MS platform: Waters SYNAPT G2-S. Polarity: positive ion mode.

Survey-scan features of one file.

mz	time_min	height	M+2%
219.053	4.54	2.7e2	-
98.971	4.54	2.1e2	-
217.858	4.54	1.9e2	-
86.953	4.54	1.2e2	-
191.915	4.54	5.9e1	-
209.941	4.54	5.8e1	-
142.965	4.54	3.2e2	-
214.915	4.54	3.2e2	-
122.060	4.54	1.1e2	-
153.910	4.54	7.9e1	-
260.936	4.54	7.1e1	-
194.115	4.56	2.9e2	-
208.943	4.56	2.5e2	-
92.967	4.56	1.5e2	-
144.982	4.56	1.3e2	-
152.056	4.56	1.9e2	-
193.905	4.56	1.5e2	-
154.981	4.56	8.1e1	-
218.106	4.57	2.7e2	-
223.909	4.57	1.2e2	-
222.959	4.57	1.6e2	-
262.855	4.57	1.4e2	-
323.827	4.57	1.0e2	-
138.987	4.58	1.9e2	-
181.986	4.58	1.7e2	-
158.960	4.58	1.6e2	-
112.969	4.58	1.5e2	-
145.036	4.58	1.3e2	-
331.842	4.58	1.2e2	-
428.034	4.59	1.1e2	-
193.929	4.59	4.4e2	-
268.909	4.59	3.2e2	-
103.956	4.59	1.9e2	-
118.087	4.59	1.7e2	-
197.128	4.59	1.4e2	-
140.069	4.59	1.3e2	-
155.974	4.59	1.2e2	-
196.913	4.59	1.1e2	-
140.961	4.59	2.0e2	-
127.956	4.59	1.6e2	-
141.935	4.59	1.4e2	-
177.959	4.59	9.0e1	-
187.126	4.59	7.4e1	-
261.906	4.59	2.0e2	-
100.957	4.60	4.3e2	-
190.933	4.60	3.5e2	-
111.968	4.60	2.4e2	-
152.057	4.60	2.2e2	-
172.976	4.60	2.2e2	-
138.964	4.60	2.1e2	-
130.966	4.64	3.0e2	-
247.890	4.64	2.1e2	-
116.976	4.64	2.0e2	-
191.939	4.64	2.5e2	-
218.865	4.64	1.4e2	-
89.071	4.64	1.2e2	-
191.916	4.64	1.0e2	-
88.952	4.64	9.3e1	-
209.927	4.65	4.0e2	-
131.930	4.65	1.8e2	-
173.048	4.65	1.2e2	-
136.061	4.66	2.4e2	-
241.879	4.66	1.6e2	-
428.040	4.66	1.2e2	-
141.004	4.66	1.2e2	-
130.008	4.66	9.7e1	-
86.017	4.66	7.9e1	-
143.958	4.67	1.8e2	-
166.958	4.67	1.7e2	-
170.097	4.67	1.4e2	-
197.892	4.67	6.5e1	-
124.087	4.67	1.6e2	-
96.971	4.67	1.2e2	-
219.934	4.67	9.0e1	-
214.917	4.68	3.5e2	-
156.042	4.68	2.7e2	-
134.942	4.69	1.4e2	-
209.979	4.69	1.2e2	-
392.810	4.69	1.1e2	-
258.894	4.69	8.9e1	-
428.033	4.69	6.6e1	-
233.078	4.69	2.7e2	-
429.239	4.69	1.8e2	-
133.086	4.69	5.6e1	-
114.971	4.69	2.8e2	-
135.992	4.69	1.6e2	-
250.953	4.69	1.0e2	-
279.863	4.70	1.8e2	-
199.178	4.70	1.1e2	-
218.107	4.70	3.4e2	-
127.978	4.70	3.0e2	-
111.967	4.70	2.1e2	-
122.096	4.70	1.9e2	-
217.859	4.70	1.8e2	-
126.988	4.70	9.8e1	-
145.035	4.70	9.7e1	-
184.886	4.70	2.4e2	-
130.968	4.71	2.3e2	-
101.940	4.71	1.7e2	-
189.942	4.71	1.2e2	-
